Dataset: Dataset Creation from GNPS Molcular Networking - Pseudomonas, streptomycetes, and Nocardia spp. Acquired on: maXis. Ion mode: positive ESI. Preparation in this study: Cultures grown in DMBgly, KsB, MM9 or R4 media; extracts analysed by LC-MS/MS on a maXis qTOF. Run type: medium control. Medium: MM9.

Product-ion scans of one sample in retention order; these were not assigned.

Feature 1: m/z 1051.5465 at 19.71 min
over 50%: 383.2291
10 to 50%: 384.2323; 627.3508
up to 10%: 229.1552; 385.2348; 399.2026; 486.2241; 615.2808; 628.3539; 633.2925

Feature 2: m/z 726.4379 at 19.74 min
over 50%: 229.1549; 288.1458
10 to 50%: 230.1583; 260.1509; 385.1988; 439.2917
up to 10%: 183.1492; 211.1444; 289.1488; 386.2013

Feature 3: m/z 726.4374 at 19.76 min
over 50%: 229.1549; 288.1456
10 to 50%: 230.1581; 260.1508; 385.1988; 439.2921
up to 10%: 183.1494; 211.1444; 289.1489; 386.2012

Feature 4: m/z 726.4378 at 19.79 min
over 50%: 229.1549; 288.1459
10 to 50%: 230.1582; 260.1508; 385.1986; 439.2921
up to 10%: 183.1495; 211.1442; 289.1491; 386.2018

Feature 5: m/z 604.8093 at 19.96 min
over 50%: 230.1139
10 to 50%: 70.0650; 213.0871; 217.1340; 245.1289; 337.2238; 340.1331; 360.1925; 365.2187; 371.1609

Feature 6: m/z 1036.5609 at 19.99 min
over 50%: 383.2291
10 to 50%: 229.1551; 384.2318; 627.3502; 628.3531
up to 10%: 399.2028; 408.1925; 410.2072; 654.3292; 790.4147

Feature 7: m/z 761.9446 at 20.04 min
over 50%: 229.1550; 244.1292; 383.2291
10 to 50%: 245.1317; 310.2128; 325.1873; 384.2322
up to 10%: 286.1760; 627.3503; 733.4624

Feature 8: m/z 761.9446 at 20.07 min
over 50%: 229.1549; 244.1295; 383.2290
10 to 50%: 245.1319; 286.1762; 310.2133; 384.2324
up to 10%: 245.1133; 325.1873; 627.3511

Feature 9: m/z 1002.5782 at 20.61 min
over 50%: 496.3135
10 to 50%: 229.1548; 473.2762; 497.3169; 512.2879; 740.4349; 741.4385; 774.4197; 775.4218; 1002.5648

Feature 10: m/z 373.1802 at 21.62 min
over 50%: 274.1078
10 to 50%: 228.1022; 275.1108
up to 10%: 180.1022; 201.0913; 210.0918; 229.1056; 232.1340; 276.1129

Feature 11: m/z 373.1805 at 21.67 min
over 50%: 274.1076
10 to 50%: 228.1021; 275.1108
up to 10%: 180.1023; 201.0911; 210.0922; 229.1055; 276.1132

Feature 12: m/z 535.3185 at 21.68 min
over 50%: 293.1863
10 to 50%: 180.1025; 194.1178; 215.1391; 294.1900
up to 10%: 70.0652; 229.1552; 321.1819; 322.1837

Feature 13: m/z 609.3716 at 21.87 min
over 50%: 353.2231
10 to 50%: 70.0650; 211.1446; 229.1548; 259.1188; 263.1390; 287.1141; 354.2263; 360.1924; 609.3646

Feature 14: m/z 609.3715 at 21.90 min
over 50%: 353.2224
10 to 50%: 70.0649; 211.1443; 259.1190; 263.1396; 287.1136; 354.2262; 360.1924; 381.2179; 609.3676

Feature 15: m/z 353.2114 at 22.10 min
over 50%: 240.1233
10 to 50%: 194.1177; 241.1269
up to 10%: 195.1211

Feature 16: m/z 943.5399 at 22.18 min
over 50%: 383.2293
10 to 50%: 229.1549; 317.1864; 384.2324; 399.2034; 414.2390; 561.3080; 627.3503
up to 10%: 289.1915; 318.1899

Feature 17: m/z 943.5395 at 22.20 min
over 50%: 383.2292
10 to 50%: 229.1553; 289.1917; 317.1863; 384.2326; 399.2032; 414.2391; 561.3083; 627.3511
up to 10%: 628.3536

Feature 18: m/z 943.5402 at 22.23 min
over 50%: 383.2295
10 to 50%: 229.1547; 317.1863; 384.2331; 399.2029; 414.2394; 561.3076; 627.3508
up to 10%: 289.1911; 318.1895

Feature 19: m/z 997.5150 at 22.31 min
over 50%: 383.2293
10 to 50%: 343.1653; 353.1500; 371.1607; 384.2326; 468.2132; 615.2826; 616.2857; 627.3509; 628.3547

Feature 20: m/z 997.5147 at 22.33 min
over 50%: 383.2294
10 to 50%: 343.1655; 353.1502; 371.1606; 384.2321; 468.2144; 615.2823; 616.2852; 627.3508; 628.3543

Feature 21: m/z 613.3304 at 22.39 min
over 50%: 357.1814
10 to 50%: 229.1553; 244.0974; 358.1846
up to 10%: 70.0651; 183.1500; 194.1176; 211.1444; 287.1139; 385.1765

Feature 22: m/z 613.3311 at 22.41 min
over 50%: 357.1814
10 to 50%: 229.1552; 244.0969; 358.1845
up to 10%: 70.0652; 194.1179; 211.1449; 259.1203; 287.1139; 385.1766

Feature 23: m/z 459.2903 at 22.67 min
over 50%: 232.1335
10 to 50%: 233.1373; 459.2864
up to 10%: 86.0961; 214.1225; 215.1308

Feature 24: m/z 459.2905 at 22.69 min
over 50%: 232.1336
10 to 50%: 233.1369; 459.2860
up to 10%: 214.1223

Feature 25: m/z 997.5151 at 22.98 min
over 50%: 371.1608; 383.2292
10 to 50%: 229.1552; 343.1656; 353.1496; 384.2322; 615.2816; 616.2842; 627.3508; 628.3539

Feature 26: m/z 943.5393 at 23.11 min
over 50%: 383.2293
10 to 50%: 229.1550; 317.1862; 384.2325; 399.2028; 414.2396; 561.3076; 627.3506; 628.3548
up to 10%: 289.1911

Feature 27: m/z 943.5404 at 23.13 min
over 50%: 383.2294
10 to 50%: 229.1551; 317.1862; 384.2325; 414.2390; 561.3082; 627.3511
up to 10%: 289.1914; 399.2034; 628.3536

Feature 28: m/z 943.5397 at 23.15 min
over 50%: 383.2293
10 to 50%: 229.1550; 317.1863; 384.2326; 414.2396; 561.3079; 627.3508
up to 10%: 289.1918; 399.2034; 628.3533

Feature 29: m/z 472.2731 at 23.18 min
over 50%: 70.0649; 229.1552; 245.1287; 289.1912; 317.1866
10 to 50%: 190.1229; 217.1340; 290.1948; 318.1886; 399.2036

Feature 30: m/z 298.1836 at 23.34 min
over 50%: 298.1803
10 to 50%: 184.1124; 200.1646; 295.2386; 296.2420
up to 10%: 86.0964; 181.1698; 185.1163; 201.1687; 249.2413

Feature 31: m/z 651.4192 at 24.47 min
over 50%: 395.2699
10 to 50%: 178.1595; 229.1551; 396.2735; 423.2645; 651.4124
up to 10%: 70.0649; 397.2808; 424.2684; 474.2599

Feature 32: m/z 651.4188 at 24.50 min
over 50%: 395.2693
10 to 50%: 178.1592; 229.1554; 396.2735; 423.2643; 651.4124
up to 10%: 70.0653; 397.2794; 424.2662; 474.2596

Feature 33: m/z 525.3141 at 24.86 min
over 50%: 70.0652; 229.1552
10 to 50%: 230.1578; 395.2697; 423.2661
up to 10%: 274.1085; 286.1750; 383.2285; 396.2731; 424.2665

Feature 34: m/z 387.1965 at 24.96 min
over 50%: 240.1236
10 to 50%: 194.1181; 241.1270
up to 10%: 195.1216; 228.1022

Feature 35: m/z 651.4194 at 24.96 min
over 50%: 395.2698
10 to 50%: 396.2728; 423.2654; 651.4117
up to 10%: 178.1591; 229.1555; 326.2072; 397.2794; 424.2680

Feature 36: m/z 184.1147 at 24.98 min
over 50%: 143.0732
10 to 50%: 72.0808; 97.9687; 144.0764; 169.0891; 180.0817; 181.0888; 182.0958
up to 10%: 84.9587; 113.9639

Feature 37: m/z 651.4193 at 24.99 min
over 50%: 395.2700
10 to 50%: 396.2735; 423.2642; 651.4121
up to 10%: 70.0650; 178.1591; 229.1546; 326.2087; 397.2772; 424.2672

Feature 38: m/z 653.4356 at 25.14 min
over 50%: 397.2856
10 to 50%: 178.1590; 229.1555; 298.2166; 398.2890; 425.2803; 653.4296
up to 10%: 136.1129; 299.2189; 426.2829

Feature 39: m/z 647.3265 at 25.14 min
over 50%: 237.1026; 265.0973
10 to 50%: 238.1061; 266.1006
up to 10%: 70.0651; 229.1545; 230.1138; 231.1248; 267.1050; 397.2858

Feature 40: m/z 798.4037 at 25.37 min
over 50%: 211.1443; 215.0818
10 to 50%: 183.1499; 212.1469; 216.0856; 326.2088
up to 10%: 229.1559; 259.1186; 327.2108; 473.1956

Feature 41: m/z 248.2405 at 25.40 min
over 50%: 178.1600; 248.2376
10 to 50%: 179.1637
up to 10%: 71.0862; 86.0964; 120.0819; 133.9698; 176.0723; 177.0064; 206.0828

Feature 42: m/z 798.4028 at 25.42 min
over 50%: 211.1440; 215.0816
10 to 50%: 229.1547; 326.2078; 473.1943
up to 10%: 183.1493; 212.1481; 216.0846; 231.1242; 327.2107

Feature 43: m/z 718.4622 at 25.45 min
over 50%: 331.2755; 359.2698
10 to 50%: 229.1548; 332.2779; 333.2894; 360.1914; 718.4530
up to 10%: 178.1603; 360.2723; 361.2832

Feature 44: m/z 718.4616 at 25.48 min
over 50%: 331.2749
10 to 50%: 229.1555; 332.2790; 333.2898; 359.2697; 361.2847; 718.4572
up to 10%: 334.2906; 360.1929; 360.2754

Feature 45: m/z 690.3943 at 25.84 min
over 50%: 233.1290; 261.1236; 287.2122; 315.2074
10 to 50%: 262.1268; 279.1335; 288.2157; 316.2099; 376.1873
up to 10%: 234.1319

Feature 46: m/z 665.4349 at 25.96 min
over 50%: 409.2859
10 to 50%: 229.1558; 410.2884; 437.2794; 665.4279
up to 10%: 70.0654; 86.0961; 178.1590; 411.2979; 438.2868

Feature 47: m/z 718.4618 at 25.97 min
over 50%: 331.2750; 359.2696
10 to 50%: 332.2777; 718.4553
up to 10%: 70.0641; 229.1545; 333.2868; 360.1918; 360.2745; 361.2796

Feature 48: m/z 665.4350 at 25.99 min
over 50%: 409.2856
10 to 50%: 410.2895; 437.2801; 665.4276
up to 10%: 70.0638; 178.1582; 229.1552; 245.1141; 411.2934; 438.2843

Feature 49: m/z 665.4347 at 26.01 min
over 50%: 409.2856
10 to 50%: 410.2889; 437.2803; 665.4279
up to 10%: 178.1590; 229.1547; 324.1953; 411.2932; 438.2834

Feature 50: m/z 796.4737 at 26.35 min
over 50%: 393.2902; 796.4648
10 to 50%: 308.2015; 394.2932; 395.3043; 421.2855
up to 10%: 229.1551; 396.3088; 422.2882; 423.3004

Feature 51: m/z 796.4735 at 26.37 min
over 50%: 393.2906; 796.4649
10 to 50%: 394.2942; 395.3058; 421.2861; 422.2901
up to 10%: 229.1551; 308.2007; 396.3096; 423.2985

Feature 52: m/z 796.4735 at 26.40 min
over 50%: 393.2907; 796.4647
10 to 50%: 394.2939; 395.3053; 421.2856; 422.2888; 423.3010
up to 10%: 229.1545; 308.2006; 396.3084

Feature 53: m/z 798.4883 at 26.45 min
over 50%: 393.2907; 395.3059; 798.4799
10 to 50%: 394.2937; 396.3082; 421.2857; 422.2886; 423.3008; 796.4648
up to 10%: 308.2006

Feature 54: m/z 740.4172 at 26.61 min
over 50%: 229.1550
10 to 50%: 230.1586; 302.1248; 399.1781
up to 10%: 70.0647; 183.1500; 211.1448; 274.1298; 400.1824; 439.2913

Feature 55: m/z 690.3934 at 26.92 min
over 50%: 233.1288; 261.1234; 287.2122; 315.2071
10 to 50%: 234.1317; 262.1265; 279.1341; 288.2150; 316.2104; 376.1866

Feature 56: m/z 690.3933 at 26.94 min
over 50%: 233.1286; 261.1237; 287.2122; 315.2068
10 to 50%: 234.1320; 262.1272; 279.1346; 288.2142; 316.2095; 376.1866

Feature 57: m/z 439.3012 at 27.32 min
over 50%: 439.2963
10 to 50%: 178.1593; 393.2908
up to 10%: 179.1632; 226.1595; 266.1293; 267.1334; 280.1447; 326.2130; 394.2944

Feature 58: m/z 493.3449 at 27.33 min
over 50%: 251.2120
10 to 50%: 194.1903; 196.2064; 215.1398; 252.2150; 253.2270; 279.2072; 380.2547
up to 10%: 280.2109; 381.2585

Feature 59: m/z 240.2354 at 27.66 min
over 50%: 240.2329
10 to 50%: 69.0332; 71.0858; 81.0702; 93.0703; 95.0856; 238.1327
up to 10%: 84.9596; 116.9863; 211.0865

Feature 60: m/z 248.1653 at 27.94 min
over 50%: 248.1617
10 to 50%: 70.0661; 81.0698; 84.9602; 115.9601; 144.0440; 192.1777; 205.1704; 206.1929; 226.9535

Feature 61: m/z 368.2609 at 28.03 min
over 50%: 270.2797
10 to 50%: 241.1694; 271.2832
up to 10%: 70.0647; 102.0913; 123.1158; 242.1752; 257.1638; 275.0744; 306.2068

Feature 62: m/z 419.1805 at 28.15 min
over 50%: 419.1764
10 to 50%: 271.1232
up to 10%: 79.0542; 107.0477; 131.0494; 210.1103; 270.1129; 272.1266; 283.1227; 306.2058

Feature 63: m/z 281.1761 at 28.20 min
over 50%: 185.0712; 213.0661; 238.0976
10 to 50%: 167.0601; 195.0558; 281.1735
up to 10%: 201.0462; 207.1006; 209.1273; 235.1794

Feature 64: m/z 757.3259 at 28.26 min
over 50%: 425.2144; 757.3173
10 to 50%: 229.1553; 363.1794; 399.1189; 426.2187; 487.1712
up to 10%: 211.1429; 319.1515; 488.1777

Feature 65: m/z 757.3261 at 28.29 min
over 50%: 757.3175
10 to 50%: 229.1561; 363.1780; 425.2151; 443.1426; 487.1697
up to 10%: 70.0659; 195.0032; 211.1445; 426.2181

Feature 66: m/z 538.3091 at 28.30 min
over 50%: 395.2298
10 to 50%: 169.0756; 181.0971; 215.1386; 239.1547; 250.1552; 279.1493; 296.1771; 324.1693; 396.2310

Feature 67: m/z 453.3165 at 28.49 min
over 50%: 226.1594; 453.3116
10 to 50%: 227.1624; 314.1293
up to 10%: 87.0442; 195.0560; 196.1122; 213.0670; 407.3063; 451.2222

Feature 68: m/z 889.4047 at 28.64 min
over 50%: 313.2733; 325.2745
10 to 50%: 314.2763; 326.2762; 889.3953
up to 10%: 244.1308; 311.2601; 315.2811; 443.1454; 469.2422

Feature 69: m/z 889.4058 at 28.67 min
over 50%: 313.2744; 325.2740; 889.3990
10 to 50%: 314.2768; 326.2776; 469.2408
up to 10%: 244.1286; 363.1787; 425.2174; 531.1962

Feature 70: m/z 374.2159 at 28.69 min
over 50%: 374.2117
10 to 50%: 226.1591
up to 10%: 103.0548; 196.1146; 196.1328; 220.1321; 227.1627; 284.1622; 289.1297; 333.2154

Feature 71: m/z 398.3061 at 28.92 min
over 50%: 196.2064
10 to 50%: 86.0972; 197.2094; 253.2273; 255.1698; 285.2173
up to 10%: 286.2198; 298.1058; 328.2306; 373.1535

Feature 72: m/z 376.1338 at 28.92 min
over 50%: 374.2120
10 to 50%: 182.1175; 185.0712; 213.0658; 226.1592; 230.1175; 258.1129; 330.1245; 333.2162
up to 10%: 331.1269

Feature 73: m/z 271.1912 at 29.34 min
over 50%: 271.1882
10 to 50%: 81.0711; 109.1014; 135.0307
up to 10%: 95.0850; 113.9861; 133.0344; 153.0398; 228.1029; 241.0958

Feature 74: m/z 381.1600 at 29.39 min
over 50%: 105.0337
10 to 50%: 180.1739; 231.1248; 232.1293; 381.1587
up to 10%: 178.1576; 186.1016; 214.0965; 264.1400; 334.0893

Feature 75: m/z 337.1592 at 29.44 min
over 50%: 291.1496
10 to 50%: 292.1525; 319.1443
up to 10%: 236.0947; 247.0876; 248.0940; 262.1091; 263.1155; 273.1412; 320.1477

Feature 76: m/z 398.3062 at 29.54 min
over 50%: 196.2064
10 to 50%: 253.2271; 285.2177
up to 10%: 69.0698; 197.2105; 223.0871; 238.0848; 255.1704; 281.2219; 286.2206

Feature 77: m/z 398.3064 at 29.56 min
over 50%: 196.2065
10 to 50%: 197.2099; 253.2280; 285.2175
up to 10%: 86.0961; 223.0858; 238.0857; 239.2116; 281.2228; 286.2202

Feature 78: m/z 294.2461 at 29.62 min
over 50%: 217.0231
10 to 50%: 84.9593; 107.0856; 115.9607; 117.9974; 136.1130; 178.1613; 181.0947; 202.1080; 294.2439

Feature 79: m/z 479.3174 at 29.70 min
over 50%: 294.2435
10 to 50%: 159.0806; 207.1391; 217.1219; 235.1337; 250.1780; 295.2481
up to 10%: 86.0966; 189.1279; 236.1380

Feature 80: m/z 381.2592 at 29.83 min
over 50%: 307.1808
10 to 50%: 266.1285; 279.1863; 308.1830
up to 10%: 182.0843; 186.0217; 232.2062; 280.1903; 309.1881; 318.1245

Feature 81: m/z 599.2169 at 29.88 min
over 50%: 599.2101
10 to 50%: 229.1551
up to 10%: 70.0649; 71.0861; 86.0973; 237.1078; 325.2101; 374.2458; 389.2208; 409.1638

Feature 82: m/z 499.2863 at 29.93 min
over 50%: 328.2272
10 to 50%: 147.0807; 159.0805; 207.1372; 217.1233; 235.1336; 329.2312
up to 10%: 111.0437; 265.1551; 373.1761

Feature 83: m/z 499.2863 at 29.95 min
over 50%: 328.2280
10 to 50%: 159.0808; 207.1378; 235.1329; 265.1557; 329.2314
up to 10%: 70.0661; 147.0814; 189.1287; 217.1224

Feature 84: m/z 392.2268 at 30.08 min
over 50%: 244.1700; 392.2220
up to 10%: 70.0657; 84.0816; 149.0241; 196.1348; 202.1222; 226.0861; 274.1294; 361.2847

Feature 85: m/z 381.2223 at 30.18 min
over 50%: 268.1338
10 to 50%: 188.1423; 222.1275; 269.1363; 307.1810
up to 10%: 86.0963; 120.0820; 223.1313; 279.1866; 308.1836

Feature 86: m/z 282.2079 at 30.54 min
over 50%: 282.2042
10 to 50%: 238.1250; 280.0974
up to 10%: 84.9590; 95.0849; 151.0095; 203.1791; 247.2419; 249.1855; 250.1799

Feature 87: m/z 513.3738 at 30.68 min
over 50%: 294.2430
10 to 50%: 295.2466
up to 10%: 328.2275

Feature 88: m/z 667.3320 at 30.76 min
over 50%: 264.1133; 292.1084
10 to 50%: 229.1548; 265.1171; 293.1116
up to 10%: 230.1576; 294.1151; 360.1921; 442.2357; 665.4460

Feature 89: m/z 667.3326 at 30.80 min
over 50%: 264.1134; 292.1085
10 to 50%: 229.1553; 293.1119
up to 10%: 265.1170; 283.2020; 311.1969; 360.1944; 442.2367; 665.4464

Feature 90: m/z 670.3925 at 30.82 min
over 50%: 229.1551
10 to 50%: 230.1586; 264.1137; 265.1171; 283.2020; 292.1085; 293.1116; 311.1974; 360.1948; 442.2384

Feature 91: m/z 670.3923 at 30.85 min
over 50%: 229.1552
10 to 50%: 230.1587; 264.1134; 283.2020; 292.1087; 311.1968; 360.1946; 442.2382
up to 10%: 239.1398; 293.1115

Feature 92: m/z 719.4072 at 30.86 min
over 50%: 229.1552
10 to 50%: 230.1588; 259.1191; 356.1721; 439.2921
up to 10%: 70.0649; 211.1444; 357.1761; 440.2948; 469.2554

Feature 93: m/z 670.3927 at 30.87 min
over 50%: 229.1552
10 to 50%: 230.1583; 264.1138; 283.2026; 292.1086; 311.1971; 442.2382
up to 10%: 239.1391; 293.1864; 360.1953

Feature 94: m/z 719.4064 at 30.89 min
over 50%: 229.1549
10 to 50%: 230.1585; 259.1194; 356.1729; 439.2925
up to 10%: 183.1493; 211.1450; 231.1226; 357.1725; 469.2570

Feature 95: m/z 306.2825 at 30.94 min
over 50%: 178.1594; 193.1335
10 to 50%: 179.1630; 195.1493
up to 10%: 73.0641; 113.9871; 194.1379; 201.0796; 240.1368; 246.2235

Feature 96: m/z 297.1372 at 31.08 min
over 50%: 181.1340
10 to 50%: 133.0649; 217.0226; 251.2136; 256.2640
up to 10%: 84.9600; 182.1370; 214.9172; 252.2169; 295.2010

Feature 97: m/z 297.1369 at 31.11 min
over 50%: 181.1340
10 to 50%: 133.0652; 182.1378; 217.0243; 251.2121; 252.2160; 295.2021
up to 10%: 134.0683; 180.1268; 249.1971

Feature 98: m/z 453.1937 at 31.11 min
over 50%: 453.1893
10 to 50%: 281.0993
up to 10%: 95.0856; 133.0648; 195.0627; 303.1233; 311.2705; 319.1144; 341.2360; 367.1394

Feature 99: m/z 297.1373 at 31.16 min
over 50%: 181.1337
10 to 50%: 133.0656; 182.1372; 251.2120; 295.2019
up to 10%: 81.0331; 139.0870; 180.1258; 217.0238; 252.2165

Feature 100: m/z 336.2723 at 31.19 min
over 50%: 336.2690
10 to 50%: 105.0703; 264.0774; 334.2361
up to 10%: 84.0816; 84.9596; 123.1151; 232.2060; 234.1142; 277.1384

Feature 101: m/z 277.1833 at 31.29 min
over 50%: 235.1702
10 to 50%: 99.9873; 133.0652; 201.0454; 236.1731; 275.1615; 277.1800
up to 10%: 219.0572; 221.1178; 233.0484

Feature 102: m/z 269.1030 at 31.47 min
over 50%: 56.9653; 93.0692; 97.9913; 113.9865; 213.0680; 217.0562; 221.2055; 231.0737
10 to 50%: 85.1017; 182.1214

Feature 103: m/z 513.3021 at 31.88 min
over 50%: 328.2272
10 to 50%: 111.0440; 147.0809; 159.0809; 189.1277; 207.1404; 217.1217; 235.1342; 294.2418; 329.2292

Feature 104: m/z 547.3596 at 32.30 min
over 50%: 328.2279
10 to 50%: 329.2304
up to 10%: 330.2340; 528.4772

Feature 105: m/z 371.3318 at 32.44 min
over 50%: 268.2641; 337.2643
10 to 50%: 269.2674; 282.2792; 338.2672; 369.2906
up to 10%: 294.2091; 294.2443; 308.2259; 309.2324

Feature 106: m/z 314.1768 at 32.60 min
over 50%: 266.1292
10 to 50%: 185.0717; 213.0667; 248.1187; 267.1324
up to 10%: 167.0603; 195.0546; 209.1161; 214.0691; 249.1230

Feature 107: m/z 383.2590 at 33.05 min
over 50%: 224.1649
10 to 50%: 206.1549; 225.1685
up to 10%: 69.0710; 123.1172; 178.1588; 185.0121; 238.1806; 252.0757; 253.1334

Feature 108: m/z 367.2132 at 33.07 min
over 50%: 367.2095
10 to 50%: 69.0687; 81.0701; 163.1500; 218.1992; 238.1806; 241.1163; 268.2653; 321.0890; 365.1928

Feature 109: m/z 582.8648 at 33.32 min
over 50%: 395.2334; 395.7351
10 to 50%: 396.2367; 404.2389; 404.7403
up to 10%: 396.7373; 397.2311; 405.2420; 415.7467; 416.2484

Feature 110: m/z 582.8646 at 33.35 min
over 50%: 395.2335; 395.7350
10 to 50%: 396.2364; 404.2389; 404.7405
up to 10%: 396.7371; 397.2314; 405.2418; 415.7467; 416.2482

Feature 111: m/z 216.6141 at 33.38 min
over 50%: 187.1226; 209.0992
10 to 50%: 57.0696; 97.0994; 102.0201; 188.1066; 209.1248; 213.0885; 214.0898; 214.1584

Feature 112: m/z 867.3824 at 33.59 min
over 50%: 453.1679
10 to 50%: 454.1714; 455.1694
up to 10%: 456.1714

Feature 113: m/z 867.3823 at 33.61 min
over 50%: 453.1679
10 to 50%: 454.1715; 455.1691
up to 10%: 456.1713

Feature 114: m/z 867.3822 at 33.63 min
over 50%: 453.1681
10 to 50%: 454.1714; 455.1695
up to 10%: 456.1706

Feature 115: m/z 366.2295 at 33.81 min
over 50%: 256.2278
10 to 50%: 81.0187; 180.1752; 194.1147; 208.1331; 210.1086; 210.2218; 319.1458; 363.2797; 364.2812

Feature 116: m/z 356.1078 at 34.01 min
over 50%: 310.0978
10 to 50%: 242.2118; 311.1020; 328.1083
up to 10%: 83.0852; 196.2060; 243.2153; 282.1035; 329.1120; 338.0934

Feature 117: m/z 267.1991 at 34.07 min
over 50%: 71.0849; 85.1009; 95.0857; 97.1003; 109.1010; 113.9847; 207.1364; 212.0799; 251.1175; 251.2025

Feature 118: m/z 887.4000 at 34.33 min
over 50%: 313.2744; 325.2734
10 to 50%: 204.0872; 311.2596; 314.2772; 326.2769; 887.3895
up to 10%: 186.0754; 291.0030; 563.5046
